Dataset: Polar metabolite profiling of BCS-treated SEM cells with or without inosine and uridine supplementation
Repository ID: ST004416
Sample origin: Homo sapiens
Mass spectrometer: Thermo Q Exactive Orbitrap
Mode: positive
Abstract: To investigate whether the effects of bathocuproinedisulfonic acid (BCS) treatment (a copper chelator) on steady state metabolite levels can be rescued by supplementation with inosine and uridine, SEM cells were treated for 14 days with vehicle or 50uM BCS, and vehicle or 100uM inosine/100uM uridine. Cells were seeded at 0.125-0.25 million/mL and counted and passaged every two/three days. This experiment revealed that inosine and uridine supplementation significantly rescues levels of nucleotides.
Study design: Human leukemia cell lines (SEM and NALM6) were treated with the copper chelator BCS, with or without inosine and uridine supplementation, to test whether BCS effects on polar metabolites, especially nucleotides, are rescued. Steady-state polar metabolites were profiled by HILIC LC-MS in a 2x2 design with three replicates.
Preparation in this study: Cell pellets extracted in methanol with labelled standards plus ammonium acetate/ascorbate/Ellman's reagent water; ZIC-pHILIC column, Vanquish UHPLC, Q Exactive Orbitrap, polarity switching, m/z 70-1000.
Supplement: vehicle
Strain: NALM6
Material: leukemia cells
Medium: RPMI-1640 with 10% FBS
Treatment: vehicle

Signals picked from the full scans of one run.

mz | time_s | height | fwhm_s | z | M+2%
364.067 | 615 | 3.1e5 | 21 | - | -
155.034 | 615 | 1.5e5 | 23 | - | -
525.030 | 615 | 1.1e5 | 16 | - | -
733.556 | 615 | 1.0e5 | 15 | - | -
854.121 | 615 | 9.0e4 | 8 | - | -
605.947 | 615 | 8.8e4 | 8 | - | -
218.046 | 615 | 8.5e4 | 12 | - | -
152.057 | 615 | 8.2e4 | 8 | - | -
175.148 | 615 | 7.8e4 | 156 | - | -
589.010 | 616 | 1.9e5 | 17 | - | -
162.040 | 616 | 5.9e4 | 8 | - | -
381.082 | 617 | 7.4e5 | 24 | - | -
551.953 | 617 | 2.0e5 | 27 | - | -
404.060 | 617 | 1.5e5 | 22 | - | -
381.094 | 617 | 9.6e4 | 7 | - | -
399.104 | 617 | 8.9e4 | 14 | - | -
153.091 | 617 | 8.5e4 | 10 | - | -
236.076 | 617 | 8.5e4 | 9 | - | -
236.057 | 617 | 8.3e4 | 14 | - | -
537.192 | 617 | 8.0e4 | 22 | - | -
280.066 | 618 | 1.9e5 | 20 | - | -
310.076 | 618 | 1.2e5 | 40 | - | -
156.102 | 618 | 7.5e4 | 8 | - | -
195.977 | 618 | 7.4e4 | 8 | - | -
283.175 | 618 | 7.3e4 | 211 | - | -
761.973 | 618 | 7.1e4 | 8 | - | -
142.086 | 618 | 6.7e4 | 21 | - | -
231.097 | 620 | 9.0e5 | 6 | - | -
257.077 | 620 | 7.9e5 | 5 | - | -
239.066 | 620 | 7.2e5 | 5 | - | -
319.077 | 620 | 6.1e5 | 6 | - | -
249.108 | 620 | 3.7e5 | 5 | - | -
184.067 | 620 | 2.2e5 | 14 | - | -
88.039 | 620 | 1.4e5 | 23 | - | -
126.022 | 620 | 1.3e5 | 10 | - | -
567.969 | 620 | 1.0e5 | 23 | - | -
753.969 | 620 | 1.0e5 | 17 | - | -
170.081 | 620 | 9.6e4 | 16 | - | -
233.065 | 620 | 9.2e4 | 14 | - | -
315.174 | 620 | 8.5e4 | 24 | - | -
367.098 | 620 | 7.7e4 | 7 | - | -
758.567 | 621 | 9.4e4 | 27 | - | -
129.102 | 621 | 7.8e4 | 96 | - | -
293.050 | 621 | 7.7e4 | 13 | - | -
570.457 | 621 | 6.1e4 | 9 | - | -
159.040 | 622 | 2.8e5 | 13 | - | -
319.113 | 622 | 1.5e5 | 19 | - | -
243.026 | 622 | 1.5e5 | 14 | - | -
398.073 | 622 | 1.5e5 | 35 | - | -
184.007 | 622 | 1.0e5 | 30 | - | -
189.196 | 622 | 9.9e4 | 83 | - | -
403.118 | 622 | 7.9e4 | 7 | - | -
116.034 | 623 | 8.9e4 | 12 | - | -
212.067 | 623 | 7.8e4 | 17 | - | -
199.033 | 624 | 4.6e5 | 14 | - | -
261.037 | 624 | 1.8e5 | 13 | - | -
384.083 | 624 | 8.6e4 | 12 | - | -
308.061 | 624 | 8.5e4 | 13 | - | -
280.100 | 624 | 7.9e4 | 15 | - | -
438.221 | 624 | 7.2e4 | 9 | - | -
477.369 | 624 | 7.1e4 | 7 | - | -
370.097 | 624 | 5.9e4 | 15 | - | -
118.065 | 624 | 5.1e4 | 8 | - | -
391.044 | 625 | 4.5e5 | 17 | 1 | -
247.056 | 625 | 2.5e5 | 13 | - | -
243.074 | 625 | 1.9e5 | 23 | - | -
127.039 | 625 | 1.7e5 | 16 | - | -
202.035 | 625 | 1.2e5 | 15 | - | -
169.086 | 625 | 6.2e4 | 10 | - | -
283.018 | 627 | 1.7e5 | 14 | - | -
225.016 | 627 | 1.6e5 | 14 | - | -
249.071 | 627 | 1.6e5 | 17 | - | -
463.070 | 627 | 1.1e5 | 37 | - | -
207.005 | 627 | 7.8e4 | 8 | - | -
747.608 | 627 | 7.4e4 | 20 | - | -
229.045 | 627 | 6.8e4 | 9 | - | -
205.082 | 628 | 2.0e5 | 10 | - | -
744.081 | 628 | 8.0e4 | 9 | - | -
212.106 | 628 | 7.5e4 | 21 | - | -
182.081 | 628 | 6.6e4 | 15 | - | -
172.060 | 629 | 1.8e5 | 16 | - | -
485.053 | 629 | 8.5e4 | 8 | - | -
375.053 | 629 | 7.5e4 | 14 | - | -
733.555 | 629 | 7.0e4 | 13 | - | -
322.295 | 629 | 6.9e4 | 8 | - | -
76.039 | 629 | 6.7e4 | 9 | - | -
419.113 | 629 | 6.1e4 | 22 | - | -
305.097 | 630 | 3.1e5 | 15 | - | -
387.033 | 630 | 2.5e5 | 22 | - | -
123.080 | 630 | 8.8e4 | 107 | - | -
386.037 | 630 | 8.4e4 | 16 | - | -
790.621 | 630 | 7.0e4 | 15 | - | -
154.086 | 630 | 6.0e4 | 13 | - | -
412.108 | 630 | 5.6e4 | 11 | - | -
470.080 | 631 | 9.5e5 | 15 | 1 | -
381.042 | 631 | 2.6e5 | 14 | - | -
327.079 | 631 | 1.5e5 | 15 | - | -
463.089 | 631 | 8.6e4 | 9 | - | -
106.086 | 631 | 7.3e4 | 19 | - | -
431.079 | 631 | 6.5e4 | 8 | - | -
95.060 | 631 | 6.0e4 | 26 | - | -
307.065 | 632 | 7.3e5 | 18 | 1 | -
88.112 | 632 | 2.5e5 | 110 | - | -
397.165 | 632 | 1.7e5 | 97 | - | -
160.097 | 632 | 7.6e4 | 11 | - | -
304.033 | 632 | 7.6e4 | 21 | - | -
137.071 | 632 | 7.0e4 | 8 | - | -
665.465 | 632 | 5.9e4 | 8 | - | -
470.113 | 634 | 2.1e5 | 22 | - | -
329.047 | 634 | 1.0e5 | 33 | - | -
451.119 | 634 | 8.5e4 | 13 | - | -
336.092 | 634 | 8.0e4 | 6 | - | -
435.076 | 634 | 6.7e4 | 13 | - | -
72.044 | 634 | 5.9e4 | 15 | - | -
155.082 | 634 | 5.7e4 | 12 | - | -
458.307 | 635 | 9.1e4 | 94 | - | -
183.102 | 635 | 6.9e4 | 48 | - | -
337.329 | 635 | 6.6e4 | 16 | - | -
299.087 | 635 | 6.5e4 | 6 | - | -
103.058 | 635 | 5.4e4 | 14 | - | -
246.985 | 636 | 8.5e5 | 56 | - | -
187.000 | 636 | 4.3e5 | 19 | - | -
484.276 | 636 | 3.0e5 | 20 | 1 | -
475.069 | 636 | 1.9e5 | 19 | - | -
140.995 | 636 | 1.8e5 | 19 | - | -
448.022 | 636 | 1.3e5 | 20 | - | -
299.037 | 636 | 1.2e5 | 26 | - | -
384.295 | 636 | 8.9e4 | 8 | - | -
310.310 | 636 | 7.5e4 | 54 | - | -
188.128 | 636 | 7.3e4 | 72 | - | -
152.071 | 636 | 7.2e4 | 30 | - | -
233.065 | 636 | 6.7e4 | 13 | - | -
306.081 | 636 | 6.5e4 | 11 | - | -
417.064 | 636 | 5.8e4 | 13 | - | -
100.039 | 636 | 5.5e4 | 9 | - | -
208.982 | 637 | 2.1e5 | 18 | - | -
424.088 | 637 | 8.7e4 | 18 | - | -
189.051 | 637 | 8.3e4 | 46 | - | -
157.170 | 637 | 6.8e4 | 6 | - | -
243.144 | 638 | 7.6e5 | 18 | 2 | -
321.092 | 638 | 6.7e5 | 5 | - | -
231.097 | 638 | 5.7e5 | 5 | - | -
257.076 | 638 | 4.4e5 | 8 | - | -
239.066 | 638 | 4.2e5 | 8 | - | -
319.077 | 638 | 3.6e5 | 8 | - | -
232.081 | 638 | 3.5e5 | 8 | - | -
275.087 | 638 | 3.1e5 | 12 | - | -
213.087 | 638 | 1.9e5 | 8 | - | -
195.076 | 638 | 1.5e5 | 9 | - | -
247.093 | 638 | 1.4e5 | 8 | - | -
518.257 | 638 | 9.3e4 | 206 | - | -
290.145 | 639 | 1.2e5 | 16 | - | -
265.055 | 639 | 9.7e4 | 20 | - | -
442.098 | 639 | 9.2e4 | 16 | - | -
431.079 | 639 | 6.7e4 | 18 | - | -
245.077 | 639 | 6.4e4 | 12 | - | -
130.086 | 639 | 6.2e4 | 13 | - | -
447.018 | 641 | 7.7e5 | 27 | - | -
462.992 | 641 | 4.4e5 | 27 | 1 | -
354.083 | 641 | 1.4e5 | 25 | - | -
404.024 | 641 | 1.3e5 | 27 | - | -
461.996 | 641 | 1.1e5 | 28 | - | -
469.000 | 641 | 7.4e4 | 20 | - | -
100.076 | 641 | 6.2e4 | 12 | - | -
718.573 | 641 | 5.5e4 | 11 | - | -
104.107 | 642 | 9.1e5 | 43 | - | -
446.022 | 642 | 2.0e5 | 28 | - | -
408.006 | 642 | 6.7e4 | 16 | - | -
164.128 | 642 | 6.3e4 | 8 | - | -
415.028 | 643 | 1.0e5 | 27 | - | -
542.116 | 643 | 1.0e5 | 25 | - | -
409.059 | 643 | 9.5e4 | 15 | - | -
196.982 | 643 | 6.9e4 | 8 | - | -
248.983 | 643 | 6.2e4 | 23 | - | -
323.060 | 643 | 5.9e4 | 14 | - | -
181.008 | 644 | 4.3e5 | 32 | - | -
330.029 | 644 | 2.7e5 | 28 | - | -
560.126 | 644 | 1.2e5 | 29 | - | -
291.082 | 644 | 1.1e5 | 27 | - | -
404.103 | 644 | 1.0e5 | 12 | - | -
113.023 | 644 | 9.8e4 | 25 | - | -
435.219 | 644 | 6.6e4 | 14 | - | -
391.086 | 644 | 6.2e4 | 7 | - | -
482.997 | 645 | 1.3e5 | 28 | - | -
844.435 | 645 | 8.3e4 | 16 | - | -
261.037 | 645 | 7.0e4 | 11 | - | -
333.043 | 646 | 3.6e5 | 44 | - | -
334.984 | 646 | 1.0e5 | 25 | - | -
447.074 | 646 | 8.9e4 | 49 | - | -
251.046 | 646 | 5.9e4 | 13 | - | -
445.110 | 648 | 1.3e5 | 28 | - | -
214.032 | 648 | 9.2e4 | 53 | - | -
313.064 | 648 | 8.5e4 | 11 | - | -
349.016 | 648 | 7.6e4 | 11 | - | -
329.032 | 648 | 6.3e4 | 16 | - | -
524.106 | 648 | 5.3e4 | 9 | - | -
257.077 | 649 | 7.4e5 | 5 | - | -
249.108 | 649 | 6.1e5 | 11 | - | -
319.077 | 649 | 5.9e5 | 5 | - | -
239.066 | 649 | 5.7e5 | 5 | - | -
275.087 | 649 | 5.0e5 | 6 | - | -
232.081 | 649 | 5.0e5 | 5 | - | -
303.082 | 649 | 4.7e5 | 5 | - | -
296.097 | 649 | 4.6e5 | 5 | - | -
449.034 | 649 | 1.2e5 | 19 | - | -
280.100 | 649 | 1.0e5 | 41 | - | -
242.066 | 649 | 9.6e4 | 36 | - | -
141.066 | 649 | 9.0e4 | 12 | - | -
454.119 | 649 | 8.4e4 | 25 | - | -
337.087 | 649 | 8.0e4 | 13 | - | -
163.071 | 649 | 7.5e4 | 21 | - | -
823.763 | 649 | 7.5e4 | 16 | - | -
340.080 | 649 | 7.4e4 | 7 | - | -
236.057 | 649 | 6.8e4 | 15 | - | -
238.038 | 650 | 2.9e5 | 15 | - | -
598.000 | 650 | 9.6e4 | 19 | - | -
359.058 | 650 | 9.0e4 | 40 | - | -
157.170 | 650 | 5.3e4 | 14 | - | -
338.071 | 651 | 2.6e5 | 25 | - | -
230.027 | 651 | 1.6e5 | 41 | - | -
450.066 | 651 | 1.6e5 | 21 | - | -
81.045 | 651 | 8.0e4 | 136 | - | -
525.089 | 651 | 7.8e4 | 14 | - | -
214.099 | 651 | 6.8e4 | 19 | - | -
472.048 | 651 | 6.2e4 | 12 | - | -
746.098 | 652 | 3.8e5 | 18 | 1 | -
291.032 | 652 | 3.4e5 | 15 | - | -
427.100 | 652 | 2.4e5 | 33 | - | -
444.079 | 652 | 1.9e5 | 13 | - | -
428.384 | 652 | 1.2e5 | 245 | - | -
163.133 | 652 | 8.5e4 | 25 | - | -
407.081 | 652 | 8.3e4 | 77 | - | -
160.097 | 652 | 6.7e4 | 52 | - | -
308.090 | 652 | 6.3e4 | 27 | - | -
269.211 | 652 | 6.1e4 | 8 | - | -
181.090 | 652 | 5.4e4 | 11 | - | -
164.128 | 652 | 5.1e4 | 7 | - | -
477.085 | 653 | 2.7e5 | 29 | - | -
740.010 | 653 | 1.3e5 | 16 | - | -
212.067 | 653 | 8.2e4 | 9 | - | -
358.367 | 653 | 6.3e4 | 66 | - | -
158.045 | 653 | 6.2e4 | 15 | - | -
360.053 | 653 | 5.8e4 | 21 | - | -
401.070 | 653 | 5.6e4 | 14 | - | -
364.098 | 655 | 3.1e5 | 15 | - | -
328.087 | 655 | 2.7e5 | 21 | - | -
303.032 | 655 | 2.3e5 | 30 | - | -
426.103 | 655 | 8.2e4 | 25 | - | -
246.001 | 655 | 6.8e4 | 29 | - | -
233.065 | 655 | 5.9e4 | 18 | - | -
433.095 | 655 | 5.3e4 | 14 | - | -
233.027 | 656 | 2.6e5 | 16 | - | -
618.448 | 656 | 1.7e5 | 8 | - | -
432.055 | 656 | 1.4e5 | 31 | - | -
392.062 | 656 | 1.2e5 | 42 | - | -
174.998 | 656 | 1.2e5 | 21 | - | -
529.080 | 656 | 9.2e4 | 18 | - | -
211.019 | 656 | 7.9e4 | 14 | - | -
255.008 | 656 | 7.7e4 | 11 | - | -
135.102 | 656 | 6.5e4 | 29 | - | -
559.198 | 656 | 5.7e4 | 11 | - | -
507.098 | 657 | 1.6e5 | 20 | - | -
400.088 | 657 | 1.4e5 | 18 | - | -
156.102 | 657 | 7.5e4 | 79 | - | -
164.091 | 657 | 6.3e4 | 19 | - | -
167.034 | 657 | 6.2e4 | 13 | - | -
308.080 | 657 | 6.2e4 | 9 | - | -
118.065 | 657 | 6.1e4 | 12 | - | -
169.086 | 657 | 6.1e4 | 54 | - | -
203.066 | 658 | 1.0e5 | 12 | - | -
264.054 | 658 | 8.5e4 | 23 | - | -
200.040 | 658 | 5.8e4 | 11 | - | -
162.040 | 658 | 5.5e4 | 13 | - | -
231.097 | 659 | 9.4e5 | 6 | - | -
170.092 | 659 | 9.0e5 | 126 | 1 | -
278.087 | 659 | 7.9e5 | 9 | 1 | -
321.092 | 659 | 6.6e5 | 6 | - | -
257.077 | 659 | 5.8e5 | 6 | - | -
249.108 | 659 | 5.0e5 | 6 | - | -
319.077 | 659 | 4.7e5 | 13 | - | -
239.066 | 659 | 3.9e5 | 8 | - | -
296.097 | 659 | 3.6e5 | 8 | - | -
303.082 | 659 | 3.6e5 | 6 | - | -
232.081 | 659 | 3.6e5 | 8 | - | -
185.092 | 659 | 3.2e5 | 6 | - | -
247.093 | 659 | 2.9e5 | 5 | - | -
229.045 | 659 | 2.1e5 | 18 | - | -
195.077 | 659 | 1.7e5 | 8 | - | -
231.061 | 659 | 1.3e5 | 96 | - | -
323.080 | 659 | 1.2e5 | 19 | - | -
320.108 | 659 | 1.0e5 | 12 | - | -
184.082 | 659 | 1.0e5 | 40 | - | -
115.964 | 659 | 8.3e4 | 13 | - | -
823.929 | 659 | 7.3e4 | 8 | - | -
100.076 | 659 | 5.2e4 | 6 | - | -
307.077 | 661 | 5.8e5 | 14 | - | -
228.975 | 661 | 2.0e5 | 13 | - | -
157.989 | 661 | 1.4e5 | 16 | - | -
348.056 | 661 | 1.2e5 | 39 | - | -
158.986 | 661 | 9.4e4 | 15 | - | -
269.038 | 661 | 8.0e4 | 11 | - | -
190.035 | 662 | 5.8e5 | 84 | - | -
195.025 | 662 | 5.1e5 | 14 | - | -
225.072 | 662 | 5.0e5 | 54 | - | -
156.991 | 662 | 2.2e5 | 14 | - | -
82.014 | 662 | 1.1e5 | 22 | - | -
197.023 | 662 | 7.6e4 | 12 | - | -
495.096 | 662 | 7.2e4 | 13 | - | -
166.065 | 662 | 6.9e4 | 9 | - | -
182.081 | 662 | 5.9e4 | 8 | - | -
170.081 | 662 | 5.5e4 | 13 | - | -
123.040 | 663 | 7.1e5 | 24 | 1 | 17
619.166 | 663 | 3.0e5 | 13 | - | -
175.144 | 663 | 2.0e5 | 20 | - | -
259.092 | 663 | 2.0e5 | 15 | - | -
310.087 | 663 | 1.2e5 | 11 | - | -
270.002 | 663 | 1.1e5 | 14 | - | -
286.055 | 663 | 8.3e4 | 26 | - | -
229.973 | 663 | 8.2e4 | 9 | - | -
400.305 | 663 | 7.2e4 | 99 | - | -
142.086 | 663 | 6.7e4 | 182 | - | -
112.087 | 663 | 5.4e4 | 19 | - | -
305.268 | 663 | 5.1e4 | 8 | - | -
277.103 | 664 | 5.5e5 | 16 | 1 | -
590.090 | 664 | 1.8e5 | 15 | - | -
345.042 | 664 | 1.1e5 | 43 | - | -
199.015 | 664 | 6.7e4 | 9 | - | -
613.158 | 664 | 6.7e4 | 6 | - | -
244.045 | 664 | 5.2e4 | 9 | - | -
322.076 | 665 | 9.4e5 | 20 | - | -
236.051 | 665 | 1.3e5 | 15 | - | -
388.048 | 665 | 1.3e5 | 16 | - | -
117.113 | 665 | 8.1e4 | 15 | - | -
254.084 | 665 | 6.3e4 | 17 | - | -
264.047 | 665 | 5.5e4 | 11 | - | -
844.434 | 665 | 5.1e4 | 37 | - | -
168.990 | 666 | 1.2e5 | 13 | - | -
618.072 | 668 | 4.1e5 | 62 | - | -
248.076 | 668 | 3.7e5 | 14 | - | -
706.082 | 668 | 3.0e5 | 89 | - | -
467.996 | 668 | 9.3e4 | 20 | - | -
270.059 | 668 | 8.0e4 | 18 | - | -
204.154 | 668 | 5.8e4 | 18 | - | -
157.170 | 668 | 5.6e4 | 29 | - | -
368.315 | 668 | 5.4e4 | 12 | - | -
454.096 | 669 | 4.0e5 | 14 | 1 | -
411.113 | 669 | 1.3e5 | 26 | - | -
432.043 | 670 | 8.6e4 | 14 | - | -
415.028 | 670 | 8.6e4 | 18 | - | -
161.165 | 670 | 5.3e4 | 13 | - | -
203.150 | 671 | 7.1e5 | 26 | - | -
427.087 | 671 | 5.4e5 | 21 | - | -
433.039 | 671 | 3.7e5 | 15 | 1 | -
706.655 | 671 | 1.5e5 | 7 | - | -
618.574 | 671 | 9.4e4 | 33 | - | -
455.021 | 671 | 8.9e4 | 12 | - | -
391.087 | 671 | 5.8e4 | 21 | - | -
72.044 | 671 | 5.6e4 | 18 | - | -
393.102 | 671 | 5.5e4 | 24 | - | -
212.105 | 671 | 5.4e4 | 9 | - | -
245.077 | 672 | 8.2e5 | 13 | 1 | -
249.071 | 672 | 4.8e5 | 14 | - | -
409.077 | 672 | 2.5e5 | 21 | - | -
442.099 | 672 | 7.4e4 | 11 | - | -
165.018 | 672 | 6.5e4 | 15 | - | -
106.086 | 672 | 6.2e4 | 54 | - | -
100.039 | 672 | 5.5e4 | 12 | - | -
183.029 | 674 | 1.7e5 | 20 | - | -
142.939 | 674 | 1.4e5 | 15 | - | -
333.021 | 674 | 7.4e4 | 15 | - | -
237.164 | 674 | 6.7e4 | 45 | - | -
416.000 | 674 | 6.5e4 | 19 | - | -
285.069 | 674 | 5.7e4 | 5 | - | -
376.086 | 674 | 5.2e4 | 7 | - | -
752.513 | 674 | 5.1e4 | 9 | - | -
188.116 | 675 | 2.2e5 | 13 | - | -
312.092 | 676 | 4.0e5 | 19 | - | -
259.021 | 676 | 3.7e5 | 14 | - | -
617.697 | 676 | 2.3e5 | 13 | - | -
375.223 | 676 | 1.4e5 | 13 | - | -
299.013 | 676 | 1.0e5 | 12 | - | -
618.323 | 677 | 2.5e5 | 44 | - | -
277.055 | 677 | 2.5e5 | 18 | - | -
274.055 | 677 | 1.4e5 | 14 | - | -
277.031 | 677 | 1.0e5 | 16 | - | -
486.109 | 677 | 1.0e5 | 15 | - | -
993.505 | 677 | 5.1e4 | 8 | - | -
823.762 | 678 | 6.8e4 | 16 | - | -
187.024 | 678 | 6.4e4 | 9 | - | -
144.138 | 679 | 6.6e4 | 89 | - | -
123.092 | 679 | 6.4e4 | 200 | - | -
117.102 | 679 | 5.7e4 | 26 | - | -
317.049 | 681 | 6.5e5 | 27 | 1 | -
364.098 | 681 | 3.4e5 | 14 | - | -
365.082 | 681 | 2.9e5 | 16 | - | -
371.315 | 681 | 6.6e4 | 36 | - | -
212.106 | 681 | 6.0e4 | 29 | - | -
532.132 | 681 | 5.4e4 | 14 | - | -
522.932 | 681 | 5.4e4 | 12 | - | -
231.097 | 682 | 2.8e5 | 6 | - | -
